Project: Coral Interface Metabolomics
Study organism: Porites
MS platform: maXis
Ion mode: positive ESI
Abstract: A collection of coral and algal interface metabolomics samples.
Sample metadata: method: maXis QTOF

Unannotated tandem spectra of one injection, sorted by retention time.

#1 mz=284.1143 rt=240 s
mz 284.1160 intensity 100, mz 256.0926 intensity 16, mz 170.0818 intensity 16, mz 111.0625 intensity 13, mz 255.0812 intensity 13, mz 223.9953 intensity 12, mz 167.0550 intensity 12, mz 91.0414 intensity 11, mz 189.0831 intensity 11, mz 269.0954 intensity 11, mz 140.9728 intensity 10, mz 149.0153 intensity 10, mz 79.9937 intensity 10, mz 276.1092 intensity 10, mz 123.0679 intensity 10, mz 155.0574 intensity 10, mz 85.0008 intensity 9, mz 185.0671 intensity 9

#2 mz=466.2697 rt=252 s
mz 154.0470 intensity 100, mz 153.0379 intensity 36, mz 155.0515 intensity 35, mz 363.2031 intensity 22, mz 141.0389 intensity 19, mz 127.0348 intensity 18, mz 413.0373 intensity 11, mz 130.0359 intensity 11, mz 126.0272 intensity 10, mz 342.9437 intensity 10, mz 118.0539 intensity 10, mz 294.9169 intensity 10, mz 324.1683 intensity 10, mz 214.8932 intensity 9, mz 142.0475 intensity 9, mz 158.0547 intensity 9, mz 161.0958 intensity 9, mz 226.1157 intensity 9

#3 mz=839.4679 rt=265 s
mz 839.4704 intensity 100, mz 377.2230 intensity 20, mz 822.4388 intensity 20, mz 705.7910 intensity 17, mz 269.1999 intensity 16, mz 464.4208 intensity 16, mz 297.1620 intensity 16, mz 209.0988 intensity 15, mz 378.2313 intensity 15, mz 416.9737 intensity 14, mz 557.3489 intensity 14, mz 211.0870 intensity 14, mz 325.1570 intensity 14, mz 368.7883 intensity 13, mz 525.2739 intensity 13, mz 669.1177 intensity 13, mz 390.2442 intensity 13, mz 760.7617 intensity 13

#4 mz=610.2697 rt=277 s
mz 353.1751 intensity 100, mz 351.1612 intensity 52, mz 161.1221 intensity 32, mz 557.2236 intensity 24, mz 354.1799 intensity 21, mz 419.2866 intensity 13, mz 337.0983 intensity 12, mz 256.2083 intensity 11, mz 477.2641 intensity 11, mz 145.0921 intensity 10, mz 133.0892 intensity 10, mz 147.1118 intensity 10, mz 558.2282 intensity 9, mz 271.2045 intensity 9, mz 559.2148 intensity 9, mz 459.2503 intensity 9, mz 379.3002 intensity 8, mz 254.1900 intensity 7

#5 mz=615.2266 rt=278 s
mz 437.2996 intensity 100, mz 419.2904 intensity 58, mz 253.1897 intensity 38, mz 255.2065 intensity 34, mz 353.1750 intensity 31, mz 438.3033 intensity 25, mz 354.1756 intensity 22, mz 351.1674 intensity 21, mz 147.1068 intensity 20, mz 420.2940 intensity 19, mz 256.2099 intensity 17, mz 401.2801 intensity 16, mz 355.1709 intensity 16, mz 161.1236 intensity 15, mz 382.3171 intensity 13, mz 535.2670 intensity 12, mz 109.0947 intensity 12, mz 240.1754 intensity 11

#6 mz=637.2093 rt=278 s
mz 539.2410 intensity 100, mz 540.2412 intensity 42, mz 335.2167 intensity 14, mz 437.3016 intensity 14, mz 541.2405 intensity 13, mz 371.1565 intensity 13, mz 251.0305 intensity 13, mz 383.0170 intensity 12, mz 540.3328 intensity 11, mz 536.3018 intensity 11, mz 119.0713 intensity 11, mz 253.1908 intensity 11, mz 417.1036 intensity 11, mz 136.0619 intensity 11, mz 285.1940 intensity 11, mz 457.2603 intensity 11, mz 379.2914 intensity 10, mz 463.1879 intensity 10

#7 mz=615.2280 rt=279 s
mz 419.2913 intensity 100, mz 437.3034 intensity 83, mz 438.3071 intensity 43, mz 256.2116 intensity 26, mz 420.2950 intensity 25, mz 401.2785 intensity 23, mz 351.1674 intensity 23, mz 354.1665 intensity 23, mz 161.1229 intensity 22, mz 353.1660 intensity 22, mz 145.0945 intensity 22, mz 255.2043 intensity 21, mz 537.2959 intensity 20, mz 535.2725 intensity 19, mz 253.1914 intensity 17, mz 373.1415 intensity 17, mz 254.1919 intensity 16, mz 536.2725 intensity 16

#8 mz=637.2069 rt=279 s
mz 539.2409 intensity 100, mz 540.2502 intensity 21, mz 126.9329 intensity 12, mz 521.2372 intensity 10, mz 557.2500 intensity 10, mz 175.0620 intensity 9, mz 376.2198 intensity 8, mz 509.2054 intensity 8, mz 135.1058 intensity 7, mz 240.9818 intensity 7, mz 458.2129 intensity 7, mz 504.1552 intensity 7, mz 383.2076 intensity 7, mz 287.1949 intensity 7, mz 314.2279 intensity 7, mz 557.3347 intensity 7, mz 315.0424 intensity 7, mz 118.9889 intensity 7

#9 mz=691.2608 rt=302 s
mz 691.2578 intensity 100, mz 660.2321 intensity 23, mz 339.1695 intensity 22, mz 673.2583 intensity 21, mz 513.1868 intensity 20, mz 466.8223 intensity 18, mz 192.0853 intensity 16, mz 137.0840 intensity 15, mz 139.0274 intensity 15, mz 333.0869 intensity 15, mz 578.8816 intensity 15, mz 140.8972 intensity 14, mz 510.9169 intensity 14, mz 391.9459 intensity 14, mz 609.8023 intensity 14, mz 391.2260 intensity 14, mz 637.3453 intensity 13, mz 574.2013 intensity 13

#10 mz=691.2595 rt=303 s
mz 691.2640 intensity 100, mz 660.2380 intensity 29, mz 601.2324 intensity 19, mz 600.2172 intensity 16, mz 661.2582 intensity 14, mz 659.2217 intensity 14, mz 505.1504 intensity 14, mz 240.1244 intensity 12, mz 501.1285 intensity 12, mz 155.0498 intensity 12, mz 282.9655 intensity 11, mz 682.1269 intensity 11, mz 487.2838 intensity 11, mz 259.0139 intensity 10, mz 596.0429 intensity 10, mz 466.2126 intensity 10, mz 349.2004 intensity 10, mz 447.9726 intensity 10

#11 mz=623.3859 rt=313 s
mz 328.2816 intensity 100, mz 490.3439 intensity 26, mz 460.3346 intensity 20, mz 491.3428 intensity 18, mz 215.0129 intensity 16, mz 127.0293 intensity 16, mz 140.9941 intensity 16, mz 238.2524 intensity 16, mz 537.1077 intensity 15, mz 142.0774 intensity 15, mz 218.0980 intensity 15, mz 336.1272 intensity 15, mz 161.1237 intensity 15, mz 207.1315 intensity 15, mz 320.1865 intensity 14, mz 500.4130 intensity 14, mz 357.8571 intensity 13, mz 164.9183 intensity 13

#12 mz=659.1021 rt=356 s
mz 623.1254 intensity 100, mz 424.0952 intensity 48, mz 625.1194 intensity 25, mz 624.1290 intensity 24, mz 659.1021 intensity 19, mz 200.0310 intensity 17, mz 222.0112 intensity 16, mz 579.1332 intensity 14, mz 425.0964 intensity 12, mz 624.2160 intensity 11, mz 626.1407 intensity 10, mz 337.0973 intensity 9, mz 426.0938 intensity 9, mz 623.2181 intensity 9, mz 361.1664 intensity 9, mz 347.0645 intensity 9, mz 521.2089 intensity 9, mz 467.2009 intensity 8

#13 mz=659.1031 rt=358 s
mz 623.1271 intensity 100, mz 424.0932 intensity 41, mz 659.1010 intensity 33, mz 624.1268 intensity 33, mz 625.1241 intensity 31, mz 426.0867 intensity 22, mz 425.0963 intensity 16, mz 222.0143 intensity 14, mz 579.1256 intensity 12, mz 626.1271 intensity 10, mz 553.0880 intensity 8, mz 200.0312 intensity 8, mz 182.0239 intensity 7, mz 397.4359 intensity 7, mz 288.9799 intensity 6, mz 273.2070 intensity 6, mz 657.4252 intensity 5, mz 88.0317 intensity 5

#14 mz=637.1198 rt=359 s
mz 200.0317 intensity 100, mz 182.0201 intensity 51, mz 109.0167 intensity 15, mz 222.0094 intensity 15, mz 231.0508 intensity 14, mz 256.0952 intensity 14, mz 364.2141 intensity 14, mz 404.1175 intensity 14, mz 162.0891 intensity 14, mz 179.1335 intensity 14, mz 481.1388 intensity 13, mz 498.6093 intensity 13, mz 619.1130 intensity 13, mz 193.1147 intensity 13, mz 338.1823 intensity 12, mz 373.0072 intensity 12, mz 491.2198 intensity 12, mz 601.0920 intensity 12

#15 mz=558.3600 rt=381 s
mz 558.3602 intensity 100, mz 396.3018 intensity 18, mz 124.0688 intensity 15, mz 136.8700 intensity 15, mz 98.9894 intensity 14, mz 423.0804 intensity 14, mz 271.1242 intensity 13, mz 199.0856 intensity 12, mz 188.0648 intensity 12, mz 323.0883 intensity 12, mz 326.0536 intensity 11, mz 261.0400 intensity 11, mz 242.2764 intensity 11, mz 305.0666 intensity 10, mz 334.9399 intensity 10, mz 381.3200 intensity 10, mz 319.2269 intensity 10, mz 312.0784 intensity 10

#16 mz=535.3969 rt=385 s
mz 279.1887 intensity 100, mz 280.1905 intensity 53, mz 455.2099 intensity 23, mz 210.9946 intensity 15, mz 126.0610 intensity 12, mz 242.2705 intensity 11, mz 519.1677 intensity 11, mz 261.1848 intensity 11, mz 262.1688 intensity 11, mz 103.0234 intensity 10, mz 197.0714 intensity 10, mz 268.3005 intensity 10, mz 135.0920 intensity 9, mz 207.1601 intensity 9, mz 223.0147 intensity 9, mz 417.2249 intensity 9, mz 261.8985 intensity 9, mz 296.2876 intensity 9

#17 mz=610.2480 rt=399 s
mz 319.0919 intensity 100, mz 125.9262 intensity 34, mz 337.1000 intensity 25, mz 320.0963 intensity 24, mz 255.1279 intensity 18, mz 321.0859 intensity 14, mz 217.1532 intensity 10, mz 150.0238 intensity 9, mz 322.1028 intensity 9, mz 200.0573 intensity 9, mz 191.1388 intensity 8, mz 268.1310 intensity 8, mz 335.1208 intensity 8, mz 240.9910 intensity 7, mz 279.8844 intensity 7, mz 95.0747 intensity 7, mz 299.7672 intensity 7, mz 321.2365 intensity 7

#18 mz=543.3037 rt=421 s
mz 485.3453 intensity 100, mz 486.3493 intensity 28, mz 501.3091 intensity 17, mz 285.3350 intensity 12, mz 487.3501 intensity 11, mz 343.2162 intensity 11, mz 194.1547 intensity 10, mz 251.1312 intensity 10, mz 485.4067 intensity 10, mz 269.1249 intensity 10, mz 219.1190 intensity 9, mz 369.2923 intensity 9, mz 288.3246 intensity 8, mz 164.9821 intensity 8, mz 211.0841 intensity 8, mz 202.0757 intensity 8, mz 541.3821 intensity 8, mz 283.2502 intensity 8

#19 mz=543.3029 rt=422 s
mz 485.3424 intensity 100, mz 486.3460 intensity 45, mz 501.3122 intensity 14, mz 86.0211 intensity 10, mz 486.0432 intensity 10, mz 208.9320 intensity 9, mz 487.3487 intensity 9, mz 245.1222 intensity 9, mz 120.0756 intensity 9, mz 225.0199 intensity 9, mz 313.2371 intensity 8, mz 372.3699 intensity 8, mz 479.1439 intensity 8, mz 283.0995 intensity 8, mz 290.1264 intensity 8, mz 418.3751 intensity 8, mz 486.5692 intensity 8, mz 163.1388 intensity 7

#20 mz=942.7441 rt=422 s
mz 485.3449 intensity 100, mz 463.3629 intensity 49, mz 225.0903 intensity 14, mz 464.3631 intensity 12, mz 486.3557 intensity 10, mz 153.1596 intensity 8, mz 90.0088 intensity 7, mz 451.4086 intensity 7, mz 463.4401 intensity 7, mz 538.2783 intensity 6, mz 424.6848 intensity 6, mz 164.9208 intensity 6, mz 485.2065 intensity 6, mz 609.2237 intensity 6, mz 189.0715 intensity 6, mz 277.2864 intensity 6, mz 483.7363 intensity 6, mz 556.9920 intensity 6

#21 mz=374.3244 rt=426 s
mz 268.2964 intensity 100, mz 269.2919 intensity 20, mz 97.0898 intensity 18, mz 356.3070 intensity 15, mz 90.0918 intensity 14, mz 203.1736 intensity 14, mz 81.0571 intensity 13, mz 107.0761 intensity 12, mz 201.1583 intensity 12, mz 126.0809 intensity 12, mz 240.8922 intensity 12, mz 270.3020 intensity 11, mz 143.0648 intensity 11, mz 179.1333 intensity 10, mz 341.8475 intensity 10, mz 118.0366 intensity 10, mz 163.0547 intensity 10, mz 169.0229 intensity 10

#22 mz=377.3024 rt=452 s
mz 179.1352 intensity 100, mz 123.0706 intensity 53, mz 377.2975 intensity 43, mz 321.2373 intensity 17, mz 195.1391 intensity 12, mz 109.0513 intensity 11, mz 93.0635 intensity 11, mz 318.2754 intensity 10, mz 320.1577 intensity 10, mz 232.0609 intensity 10, mz 137.0863 intensity 9, mz 95.0669 intensity 9, mz 144.0842 intensity 9, mz 201.1554 intensity 9, mz 180.1389 intensity 9, mz 250.1523 intensity 9, mz 191.1717 intensity 9, mz 122.0618 intensity 9

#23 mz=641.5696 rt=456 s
mz 339.2859 intensity 100, mz 325.2683 intensity 41, mz 340.2885 intensity 26, mz 337.0994 intensity 11, mz 500.4862 intensity 8, mz 518.4888 intensity 6, mz 262.2512 intensity 6, mz 343.1816 intensity 6, mz 119.0388 intensity 5, mz 472.9501 intensity 5, mz 338.2771 intensity 5, mz 254.8242 intensity 5, mz 326.2732 intensity 5, mz 369.2969 intensity 5, mz 625.5145 intensity 4, mz 209.0671 intensity 4, mz 328.3694 intensity 4, mz 415.2097 intensity 4

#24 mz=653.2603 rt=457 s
mz 339.2831 intensity 100, mz 340.2877 intensity 16, mz 337.1043 intensity 12, mz 337.2668 intensity 6

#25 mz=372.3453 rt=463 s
mz 354.3337 intensity 100, mz 92.0561 intensity 34, mz 355.3375 intensity 28, mz 85.0870 intensity 13, mz 221.1364 intensity 13, mz 208.0910 intensity 12, mz 306.3319 intensity 12, mz 143.0767 intensity 11, mz 329.1516 intensity 11, mz 320.2291 intensity 10, mz 284.8214 intensity 10, mz 105.0573 intensity 10, mz 238.2124 intensity 10, mz 164.9387 intensity 9, mz 307.2859 intensity 9, mz 354.3945 intensity 9, mz 95.0709 intensity 9, mz 213.1106 intensity 9

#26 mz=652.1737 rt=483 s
mz 339.2842 intensity 100, mz 337.1002 intensity 10, mz 340.2895 intensity 10

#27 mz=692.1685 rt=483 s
mz 375.2815 intensity 100, mz 375.2267 intensity 31, mz 337.1071 intensity 30, mz 351.2284 intensity 25, mz 331.2251 intensity 22, mz 376.2305 intensity 17, mz 373.2767 intensity 16, mz 271.0394 intensity 16, mz 123.0303 intensity 15, mz 231.0599 intensity 15, mz 361.1136 intensity 15, mz 109.0582 intensity 14, mz 574.1572 intensity 14, mz 528.1573 intensity 14, mz 133.0938 intensity 14, mz 181.1506 intensity 14, mz 377.3027 intensity 13, mz 164.9260 intensity 13

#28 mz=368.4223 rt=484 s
mz 368.4198 intensity 100, mz 168.0296 intensity 9, mz 247.9471 intensity 9, mz 175.0988 intensity 8, mz 170.9854 intensity 8, mz 303.1191 intensity 7, mz 240.1155 intensity 7, mz 225.1394 intensity 7, mz 238.0929 intensity 7, mz 254.1330 intensity 7, mz 282.1339 intensity 7, mz 325.3113 intensity 7, mz 311.1873 intensity 7, mz 150.9925 intensity 6, mz 353.3215 intensity 6, mz 136.0712 intensity 5, mz 199.0397 intensity 5, mz 275.2678 intensity 5

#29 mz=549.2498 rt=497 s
mz 549.2510 intensity 100, mz 521.2513 intensity 68, mz 503.2404 intensity 56, mz 534.2226 intensity 33, mz 421.2408 intensity 30, mz 476.2213 intensity 29, mz 505.2513 intensity 25, mz 477.2304 intensity 23, mz 504.2402 intensity 23, mz 522.2578 intensity 22, mz 184.9805 intensity 22, mz 435.3277 intensity 17, mz 434.1961 intensity 17, mz 195.0919 intensity 16, mz 220.8614 intensity 15, mz 222.1099 intensity 15, mz 546.3792 intensity 14, mz 244.1396 intensity 14

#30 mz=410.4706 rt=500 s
mz 410.4714 intensity 100, mz 186.2189 intensity 15, mz 401.8383 intensity 14, mz 135.0387 intensity 12, mz 301.7251 intensity 12, mz 191.0782 intensity 12, mz 151.8656 intensity 11, mz 174.9776 intensity 11, mz 156.9693 intensity 11, mz 307.1253 intensity 11, mz 351.1682 intensity 11, mz 353.2873 intensity 11, mz 237.1548 intensity 11, mz 184.1109 intensity 10, mz 195.1113 intensity 10, mz 215.0592 intensity 10, mz 264.1194 intensity 10, mz 321.1721 intensity 10

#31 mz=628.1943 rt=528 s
mz 355.0702 intensity 100, mz 285.0070 intensity 60, mz 299.0607 intensity 50, mz 223.0569 intensity 46, mz 225.0383 intensity 44, mz 356.0677 intensity 35, mz 359.0281 intensity 30, mz 371.0969 intensity 30, mz 300.0566 intensity 27, mz 357.0627 intensity 25, mz 429.0869 intensity 25, mz 266.9905 intensity 21, mz 445.1237 intensity 18, mz 281.0497 intensity 17, mz 287.0043 intensity 17, mz 357.0869 intensity 14, mz 257.0821 intensity 14, mz 357.0745 intensity 13

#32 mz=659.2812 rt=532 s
mz 659.2799 intensity 100, mz 628.2729 intensity 20, mz 629.2603 intensity 16, mz 657.4029 intensity 15, mz 413.1994 intensity 15, mz 527.2106 intensity 13, mz 124.0710 intensity 11, mz 184.0573 intensity 11, mz 343.2460 intensity 11, mz 234.8374 intensity 11, mz 598.2349 intensity 11, mz 344.1083 intensity 10, mz 242.8402 intensity 10, mz 300.7872 intensity 10, mz 508.1314 intensity 10, mz 628.3304 intensity 10, mz 198.8560 intensity 10, mz 342.2266 intensity 10

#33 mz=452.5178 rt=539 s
mz 452.5171 intensity 100, mz 184.8805 intensity 18, mz 365.0986 intensity 14, mz 156.1238 intensity 14, mz 160.1084 intensity 12, mz 246.0695 intensity 11, mz 161.9905 intensity 10, mz 128.9456 intensity 10, mz 231.1143 intensity 10, mz 137.0865 intensity 10, mz 450.8601 intensity 9, mz 113.0598 intensity 9, mz 205.8604 intensity 9, mz 208.0854 intensity 9, mz 246.8934 intensity 9, mz 269.1740 intensity 8, mz 139.0628 intensity 8, mz 199.7933 intensity 8

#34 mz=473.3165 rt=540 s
mz 361.1898 intensity 100, mz 305.1272 intensity 85, mz 306.1280 intensity 29, mz 249.0645 intensity 27, mz 184.8796 intensity 20, mz 250.0639 intensity 18, mz 119.0496 intensity 17, mz 91.0416 intensity 16, mz 168.0322 intensity 16, mz 362.1929 intensity 15, mz 80.9372 intensity 13, mz 137.0492 intensity 13, mz 284.8315 intensity 13, mz 473.3194 intensity 12, mz 173.0372 intensity 12, mz 369.1701 intensity 12, mz 81.0517 intensity 12, mz 361.1324 intensity 12

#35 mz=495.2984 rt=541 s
mz 495.2985 intensity 100, mz 362.1947 intensity 19, mz 361.1664 intensity 17, mz 295.2346 intensity 16, mz 363.1979 intensity 16, mz 138.8916 intensity 15, mz 319.0883 intensity 15, mz 218.9219 intensity 15, mz 175.0251 intensity 14, mz 213.8978 intensity 14, mz 431.2935 intensity 14, mz 96.9116 intensity 14, mz 260.8475 intensity 14, mz 432.2725 intensity 14, mz 207.0228 intensity 13, mz 307.1396 intensity 13, mz 477.3266 intensity 13, mz 109.0893 intensity 13

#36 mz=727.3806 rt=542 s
mz 337.1031 intensity 100, mz 413.2664 intensity 17, mz 338.1057 intensity 15, mz 337.1539 intensity 9, mz 296.9517 intensity 7, mz 288.7230 intensity 5, mz 295.1491 intensity 5, mz 467.5574 intensity 5, mz 243.1499 intensity 5, mz 360.1885 intensity 5, mz 137.1027 intensity 5, mz 333.1996 intensity 5, mz 383.3274 intensity 5, mz 210.0081 intensity 4, mz 63.0805 intensity 4, mz 150.0096 intensity 4, mz 334.0275 intensity 4, mz 369.1738 intensity 4

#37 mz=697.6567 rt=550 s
mz 360.3215 intensity 100, mz 361.3252 intensity 30, mz 362.3283 intensity 11, mz 230.8759 intensity 7, mz 256.8175 intensity 7, mz 372.7083 intensity 7, mz 95.0323 intensity 7, mz 87.0311 intensity 6, mz 104.0964 intensity 6, mz 262.2400 intensity 6, mz 381.1642 intensity 6, mz 651.4407 intensity 6, mz 197.0800 intensity 6, mz 305.1402 intensity 6, mz 227.1336 intensity 6, mz 170.9518 intensity 6, mz 694.3893 intensity 6, mz 337.1161 intensity 5

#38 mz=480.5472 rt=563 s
mz 480.5474 intensity 100, mz 337.1007 intensity 27, mz 270.3245 intensity 14, mz 222.1428 intensity 12, mz 164.9184 intensity 12, mz 248.8965 intensity 12, mz 147.0104 intensity 11, mz 477.3528 intensity 11, mz 292.0803 intensity 11, mz 366.2047 intensity 11, mz 438.1490 intensity 11, mz 478.4827 intensity 10, mz 123.0744 intensity 10, mz 192.1738 intensity 10, mz 212.0789 intensity 10, mz 463.1538 intensity 10, mz 198.9905 intensity 10, mz 201.0372 intensity 10

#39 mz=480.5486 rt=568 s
mz 480.5498 intensity 100, mz 256.2912 intensity 11, mz 337.0992 intensity 10, mz 184.8780 intensity 10, mz 270.3084 intensity 9, mz 93.0559 intensity 7, mz 112.1147 intensity 7, mz 133.0869 intensity 7, mz 237.1062 intensity 7, mz 88.0261 intensity 7, mz 196.1181 intensity 6, mz 462.3968 intensity 6, mz 242.2797 intensity 6, mz 316.1797 intensity 6, mz 463.3633 intensity 6, mz 167.0672 intensity 6, mz 358.3838 intensity 6, mz 440.9036 intensity 6

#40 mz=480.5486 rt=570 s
mz 480.5508 intensity 100, mz 184.8847 intensity 12, mz 337.1020 intensity 8, mz 98.9717 intensity 6, mz 299.0589 intensity 6, mz 300.7974 intensity 6, mz 447.8472 intensity 6, mz 340.3499 intensity 5, mz 195.0839 intensity 5, mz 242.9393 intensity 5, mz 162.8950 intensity 5, mz 148.9232 intensity 5, mz 226.2115 intensity 5, mz 116.9463 intensity 5, mz 377.7445 intensity 5, mz 356.3134 intensity 5, mz 256.1207 intensity 5, mz 359.2198 intensity 5

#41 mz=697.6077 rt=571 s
mz 697.6077 intensity 100, mz 104.0933 intensity 31, mz 132.0918 intensity 23, mz 184.8815 intensity 19, mz 178.0985 intensity 16, mz 467.3631 intensity 13, mz 132.1116 intensity 12, mz 176.1473 intensity 11, mz 265.1383 intensity 11, mz 487.5082 intensity 11, mz 282.2039 intensity 11, mz 105.1005 intensity 11, mz 504.5079 intensity 11, mz 117.0813 intensity 10, mz 131.0763 intensity 10, mz 191.1389 intensity 10, mz 300.0531 intensity 10, mz 317.1524 intensity 10

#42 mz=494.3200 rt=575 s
mz 365.1652 intensity 100, mz 421.2335 intensity 48, mz 477.2821 intensity 33, mz 309.1021 intensity 24, mz 307.2903 intensity 19, mz 455.3171 intensity 18, mz 310.1051 intensity 18, mz 155.0975 intensity 17, mz 195.0177 intensity 17, mz 364.9930 intensity 17, mz 492.5475 intensity 17, mz 167.0368 intensity 16, mz 475.3062 intensity 16, mz 209.0792 intensity 15, mz 439.3116 intensity 15, mz 98.9106 intensity 15, mz 376.3171 intensity 15, mz 383.1797 intensity 15

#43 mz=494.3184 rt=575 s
mz 365.1652 intensity 100, mz 309.1009 intensity 41, mz 366.1688 intensity 30, mz 477.2884 intensity 29, mz 492.5636 intensity 24, mz 422.2307 intensity 19, mz 421.2288 intensity 18, mz 316.2721 intensity 17, mz 253.0338 intensity 17, mz 113.8795 intensity 17, mz 89.0439 intensity 16, mz 155.0924 intensity 15, mz 309.1712 intensity 15, mz 383.1792 intensity 15, mz 135.1061 intensity 14, mz 297.1236 intensity 14, mz 307.9525 intensity 14, mz 491.2513 intensity 14

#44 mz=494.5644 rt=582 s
mz 494.5655 intensity 100, mz 242.2778 intensity 5, mz 142.8341 intensity 3, mz 255.0511 intensity 3, mz 353.2949 intensity 3, mz 147.8454 intensity 3, mz 417.9765 intensity 3, mz 490.2283 intensity 3, mz 485.8588 intensity 2, mz 215.0943 intensity 2, mz 311.1413 intensity 2, mz 221.1185 intensity 2, mz 365.1536 intensity 2, mz 48.0526 intensity 2, mz 237.0998 intensity 2, mz 363.8191 intensity 2, mz 422.2260 intensity 2, mz 133.0088 intensity 2

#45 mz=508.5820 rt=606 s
mz 508.5838 intensity 100, mz 138.8979 intensity 15, mz 506.5675 intensity 15, mz 127.1393 intensity 11, mz 205.0343 intensity 11, mz 269.3145 intensity 11, mz 132.0662 intensity 11, mz 217.1171 intensity 11, mz 268.2879 intensity 11, mz 82.9314 intensity 10, mz 133.0756 intensity 10, mz 213.0084 intensity 10, mz 124.0779 intensity 10, mz 440.0573 intensity 9, mz 80.9338 intensity 9, mz 147.0034 intensity 9, mz 103.9965 intensity 9, mz 134.0958 intensity 9

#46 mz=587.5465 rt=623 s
mz 587.5495 intensity 100, mz 107.0742 intensity 16, mz 211.0900 intensity 15, mz 309.8807 intensity 15, mz 115.0726 intensity 15, mz 184.0168 intensity 15, mz 531.3097 intensity 14, mz 178.0018 intensity 13, mz 375.9077 intensity 13, mz 287.1748 intensity 13, mz 127.0965 intensity 13, mz 277.1741 intensity 12, mz 284.7042 intensity 12, mz 80.9444 intensity 12, mz 216.0841 intensity 12, mz 403.2668 intensity 12, mz 417.2134 intensity 12, mz 438.4611 intensity 12

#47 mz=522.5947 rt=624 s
mz 522.5939 intensity 100, mz 520.5836 intensity 20, mz 270.3081 intensity 18, mz 103.9943 intensity 17, mz 268.3008 intensity 16, mz 267.2920 intensity 15, mz 443.2398 intensity 15, mz 123.0788 intensity 15, mz 313.1435 intensity 14, mz 480.4979 intensity 14, mz 401.1696 intensity 14, mz 197.1048 intensity 13, mz 256.2620 intensity 13, mz 267.1165 intensity 13, mz 156.9894 intensity 12, mz 329.2418 intensity 12, mz 467.1235 intensity 12, mz 98.0915 intensity 12

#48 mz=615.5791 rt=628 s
mz 615.5753 intensity 100, mz 177.1038 intensity 29, mz 255.1227 intensity 20, mz 353.2206 intensity 20, mz 559.5380 intensity 20, mz 206.8884 intensity 19, mz 254.8258 intensity 19, mz 189.1051 intensity 18, mz 216.9164 intensity 18, mz 195.0894 intensity 18, mz 303.1083 intensity 17, mz 411.1853 intensity 17, mz 233.0221 intensity 17, mz 190.9246 intensity 16, mz 133.0777 intensity 16, mz 194.0772 intensity 16, mz 196.8605 intensity 16, mz 270.0911 intensity 15

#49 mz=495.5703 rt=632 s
mz 495.5662 intensity 100, mz 464.4442 intensity 25, mz 243.9316 intensity 16, mz 465.4506 intensity 16, mz 153.0686 intensity 16, mz 98.9083 intensity 15, mz 203.8855 intensity 15, mz 433.4304 intensity 15, mz 193.0703 intensity 15, mz 233.0251 intensity 15, mz 349.1822 intensity 15, mz 436.2741 intensity 15, mz 107.9564 intensity 14, mz 207.1629 intensity 14, mz 115.1046 intensity 14, mz 197.0824 intensity 14, mz 220.0705 intensity 14, mz 286.2658 intensity 14

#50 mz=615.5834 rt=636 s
mz 615.5806 intensity 100, mz 255.1200 intensity 26, mz 126.0612 intensity 20, mz 323.8757 intensity 16, mz 229.1545 intensity 15, mz 248.0289 intensity 15, mz 558.4877 intensity 15, mz 196.8553 intensity 14, mz 257.2677 intensity 14, mz 266.8345 intensity 14, mz 323.1356 intensity 14, mz 73.0950 intensity 14, mz 151.0074 intensity 13, mz 251.1160 intensity 13, mz 360.1743 intensity 13, mz 124.0780 intensity 12, mz 549.3260 intensity 12, mz 559.3698 intensity 12

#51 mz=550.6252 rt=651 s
mz 550.6306 intensity 100, mz 80.9343 intensity 14, mz 168.0297 intensity 14, mz 536.6568 intensity 12, mz 282.3079 intensity 11, mz 298.1353 intensity 11, mz 298.3430 intensity 11, mz 258.8130 intensity 11, mz 284.1109 intensity 11, mz 198.8516 intensity 11, mz 120.0758 intensity 10, mz 147.0009 intensity 10, mz 225.0978 intensity 10, mz 226.2415 intensity 10, mz 223.0891 intensity 10, mz 239.9278 intensity 10, mz 337.1599 intensity 10, mz 323.2138 intensity 10

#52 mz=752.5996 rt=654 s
mz 752.5987 intensity 100, mz 432.6958 intensity 61, mz 430.6982 intensity 51, mz 485.7109 intensity 33, mz 488.6548 intensity 27, mz 434.6959 intensity 21, mz 242.8415 intensity 21, mz 117.0775 intensity 20, mz 483.6911 intensity 20, mz 256.8188 intensity 19, mz 431.7213 intensity 19, mz 333.1312 intensity 19, mz 208.8864 intensity 18, mz 372.7317 intensity 17, mz 376.7225 intensity 17, mz 168.0298 intensity 17, mz 329.1484 intensity 16, mz 486.7386 intensity 16

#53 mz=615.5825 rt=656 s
mz 357.0643 intensity 100, mz 301.0546 intensity 44, mz 300.0599 intensity 38, mz 286.0093 intensity 36, mz 356.0708 intensity 35, mz 615.5802 intensity 35, mz 299.0571 intensity 32, mz 417.0374 intensity 32, mz 355.0654 intensity 25, mz 107.0517 intensity 22, mz 168.0516 intensity 22, mz 242.0832 intensity 22, mz 150.0343 intensity 22, mz 285.0051 intensity 20, mz 419.9961 intensity 19, mz 152.0622 intensity 19, mz 240.0898 intensity 18, mz 346.9753 intensity 18

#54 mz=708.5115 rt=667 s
mz 663.4526 intensity 100, mz 607.3914 intensity 94, mz 551.3281 intensity 90, mz 608.3973 intensity 73, mz 495.2652 intensity 72, mz 664.4553 intensity 49, mz 552.3317 intensity 44, mz 609.3965 intensity 24, mz 553.3438 intensity 20, mz 440.2015 intensity 19, mz 665.4629 intensity 15, mz 439.2039 intensity 14, mz 663.5812 intensity 14, mz 197.0714 intensity 13, mz 525.3652 intensity 13, mz 254.0443 intensity 13, mz 520.3153 intensity 13, mz 265.1287 intensity 12

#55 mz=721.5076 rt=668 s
mz 685.4349 intensity 100, mz 551.3207 intensity 51, mz 607.3952 intensity 31, mz 495.2655 intensity 20, mz 256.8190 intensity 19, mz 663.4568 intensity 18, mz 664.4521 intensity 18, mz 576.8759 intensity 17, mz 389.2752 intensity 16, mz 207.0859 intensity 14, mz 260.8121 intensity 14, mz 376.7177 intensity 14, mz 503.2814 intensity 14, mz 123.0701 intensity 13, mz 138.8941 intensity 13, mz 399.1104 intensity 13, mz 284.1076 intensity 13, mz 316.7705 intensity 13

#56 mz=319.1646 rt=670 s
mz 319.1602 intensity 100, mz 213.1081 intensity 29, mz 238.1002 intensity 27, mz 212.1013 intensity 19, mz 261.1126 intensity 17, mz 164.0822 intensity 16, mz 82.9332 intensity 16, mz 222.0837 intensity 15, mz 210.0977 intensity 14, mz 216.1398 intensity 13, mz 219.1664 intensity 13, mz 172.9800 intensity 13, mz 138.0894 intensity 13, mz 237.1060 intensity 12, mz 256.0032 intensity 12, mz 232.1159 intensity 12, mz 135.0991 intensity 12, mz 236.1053 intensity 12

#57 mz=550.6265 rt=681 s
mz 550.6238 intensity 100, mz 190.0127 intensity 18, mz 423.1461 intensity 17, mz 138.8987 intensity 16, mz 520.5874 intensity 16, mz 295.1425 intensity 15, mz 205.1365 intensity 15, mz 296.2945 intensity 15, mz 387.0699 intensity 15, mz 380.8920 intensity 14, mz 157.8250 intensity 14, mz 211.0870 intensity 13, mz 254.2851 intensity 13, mz 337.1010 intensity 13, mz 255.9903 intensity 13, mz 403.7580 intensity 13, mz 168.0296 intensity 12, mz 202.0391 intensity 12

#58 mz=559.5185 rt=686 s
mz 559.5183 intensity 100, mz 215.0600 intensity 19, mz 241.1213 intensity 19, mz 195.0954 intensity 19, mz 198.0134 intensity 19, mz 246.0762 intensity 18, mz 254.8249 intensity 18, mz 206.8860 intensity 17, mz 261.0729 intensity 17, mz 196.8618 intensity 17, mz 230.0824 intensity 17, mz 283.8467 intensity 17, mz 147.0035 intensity 16, mz 230.8157 intensity 16, mz 230.9818 intensity 16, mz 255.2249 intensity 16, mz 306.0962 intensity 16, mz 282.0945 intensity 15

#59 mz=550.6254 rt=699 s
mz 550.6266 intensity 100, mz 168.0279 intensity 13, mz 98.0182 intensity 11, mz 282.3197 intensity 10, mz 125.0224 intensity 9, mz 264.1186 intensity 9, mz 298.3370 intensity 9, mz 198.8567 intensity 9, mz 290.9860 intensity 8, mz 264.2695 intensity 8, mz 295.8930 intensity 8, mz 251.9721 intensity 8, mz 495.1112 intensity 7, mz 365.1311 intensity 7, mz 376.0178 intensity 7, mz 107.9519 intensity 7, mz 548.5961 intensity 7, mz 341.0822 intensity 7

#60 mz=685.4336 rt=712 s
mz 685.4357 intensity 100, mz 196.8607 intensity 35, mz 260.8121 intensity 26, mz 82.9312 intensity 26, mz 242.9329 intensity 25, mz 87.9571 intensity 24, mz 473.2268 intensity 24, mz 319.1095 intensity 23, mz 229.1329 intensity 22, mz 67.0154 intensity 21, mz 314.7765 intensity 21, mz 429.0927 intensity 20, mz 461.4011 intensity 20, mz 283.2568 intensity 20, mz 230.9117 intensity 19, mz 193.0786 intensity 19, mz 364.8173 intensity 19, mz 254.8368 intensity 18

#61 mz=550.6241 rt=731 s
mz 550.6270 intensity 100, mz 147.0042 intensity 15, mz 305.9589 intensity 11, mz 482.3197 intensity 10, mz 249.8626 intensity 10, mz 123.0299 intensity 10, mz 193.0008 intensity 10, mz 172.0210 intensity 9, mz 297.1393 intensity 9, mz 304.9479 intensity 9, mz 270.0642 intensity 9, mz 209.0723 intensity 9, mz 433.2762 intensity 8, mz 443.9127 intensity 8, mz 315.1898 intensity 8, mz 449.2603 intensity 8, mz 200.8520 intensity 8, mz 316.1964 intensity 8

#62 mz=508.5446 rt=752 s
mz 508.5441 intensity 100, mz 256.2584 intensity 17, mz 284.2954 intensity 16, mz 254.8168 intensity 8, mz 82.9276 intensity 8, mz 191.0564 intensity 7, mz 226.9415 intensity 7, mz 500.3505 intensity 7, mz 81.0553 intensity 7, mz 248.1567 intensity 7, mz 80.9346 intensity 6, mz 206.8854 intensity 6, mz 181.0836 intensity 6, mz 103.9943 intensity 6, mz 282.2757 intensity 6, mz 390.0084 intensity 6, mz 208.8837 intensity 6, mz 102.0798 intensity 6

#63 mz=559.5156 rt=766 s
mz 559.5168 intensity 100, mz 162.9870 intensity 21, mz 196.8580 intensity 16, mz 122.9747 intensity 15, mz 198.8543 intensity 14, mz 377.2333 intensity 12, mz 396.2307 intensity 12, mz 90.9617 intensity 12, mz 181.0777 intensity 12, mz 201.0196 intensity 12, mz 177.1190 intensity 11, mz 437.9768 intensity 11, mz 193.1223 intensity 11, mz 307.3094 intensity 10, mz 524.1020 intensity 10, mz 129.8723 intensity 10, mz 540.2848 intensity 10, mz 551.0389 intensity 10

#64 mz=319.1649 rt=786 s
mz 319.1646 intensity 100, mz 213.1082 intensity 48, mz 237.1066 intensity 27, mz 238.1048 intensity 15, mz 236.1017 intensity 13, mz 304.1371 intensity 11, mz 302.1320 intensity 10, mz 214.1091 intensity 8, mz 131.0565 intensity 8, mz 278.1361 intensity 8, mz 251.1230 intensity 7, mz 262.1085 intensity 6, mz 198.7998 intensity 6, mz 212.1107 intensity 6, mz 107.0577 intensity 6, mz 111.0667 intensity 6, mz 167.8055 intensity 6, mz 106.0296 intensity 6

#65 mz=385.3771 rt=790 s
mz 324.3238 intensity 100, mz 325.3223 intensity 30, mz 300.1801 intensity 10, mz 257.1839 intensity 10, mz 213.1162 intensity 10, mz 203.0289 intensity 10, mz 283.1963 intensity 10, mz 209.8552 intensity 9, mz 241.1142 intensity 9, mz 165.1045 intensity 8, mz 175.8965 intensity 8, mz 194.8698 intensity 8, mz 312.3170 intensity 8, mz 282.1201 intensity 8, mz 268.1536 intensity 8, mz 98.0480 intensity 7, mz 281.0793 intensity 7, mz 383.2110 intensity 7

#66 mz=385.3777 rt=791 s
mz 324.3214 intensity 100, mz 325.3266 intensity 50, mz 117.0386 intensity 13, mz 215.1439 intensity 12, mz 208.1741 intensity 12, mz 338.2916 intensity 11, mz 326.3283 intensity 11, mz 267.1553 intensity 11, mz 325.3791 intensity 11, mz 267.2626 intensity 10, mz 311.1484 intensity 10, mz 220.8615 intensity 10, mz 251.0901 intensity 10, mz 196.0650 intensity 9, mz 276.9488 intensity 9, mz 249.1504 intensity 9, mz 118.0733 intensity 9, mz 124.0754 intensity 9

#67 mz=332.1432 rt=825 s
mz 149.0508 intensity 100, mz 105.0199 intensity 59, mz 237.9237 intensity 13, mz 273.8771 intensity 12, mz 214.9075 intensity 12, mz 140.9892 intensity 12, mz 249.8723 intensity 12, mz 151.0679 intensity 11, mz 159.0182 intensity 11, mz 150.0518 intensity 11, mz 213.9673 intensity 10, mz 155.0284 intensity 10, mz 177.0161 intensity 10, mz 228.1646 intensity 10, mz 148.0653 intensity 9, mz 243.0534 intensity 9, mz 227.8314 intensity 8, mz 329.8439 intensity 7

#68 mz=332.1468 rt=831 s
mz 149.0504 intensity 100, mz 105.0220 intensity 61, mz 150.0537 intensity 26, mz 77.0236 intensity 16, mz 141.9728 intensity 15, mz 104.8677 intensity 14, mz 208.9605 intensity 12, mz 251.8717 intensity 12, mz 265.8829 intensity 12, mz 106.0223 intensity 12, mz 115.0042 intensity 12, mz 242.8458 intensity 12, mz 187.0545 intensity 11, mz 188.9161 intensity 11, mz 241.1018 intensity 10, mz 172.9271 intensity 10, mz 177.1590 intensity 10, mz 238.8599 intensity 10

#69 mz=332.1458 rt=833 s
mz 149.0503 intensity 100, mz 105.0219 intensity 76, mz 221.1774 intensity 17, mz 311.8673 intensity 14, mz 156.8795 intensity 13, mz 173.1232 intensity 13, mz 271.1468 intensity 13, mz 176.0336 intensity 13, mz 150.0506 intensity 12, mz 184.8992 intensity 11, mz 151.0533 intensity 11, mz 158.9956 intensity 10, mz 119.0733 intensity 9, mz 250.9387 intensity 9, mz 109.0891 intensity 9, mz 233.1036 intensity 9, mz 107.0225 intensity 9, mz 147.1065 intensity 8
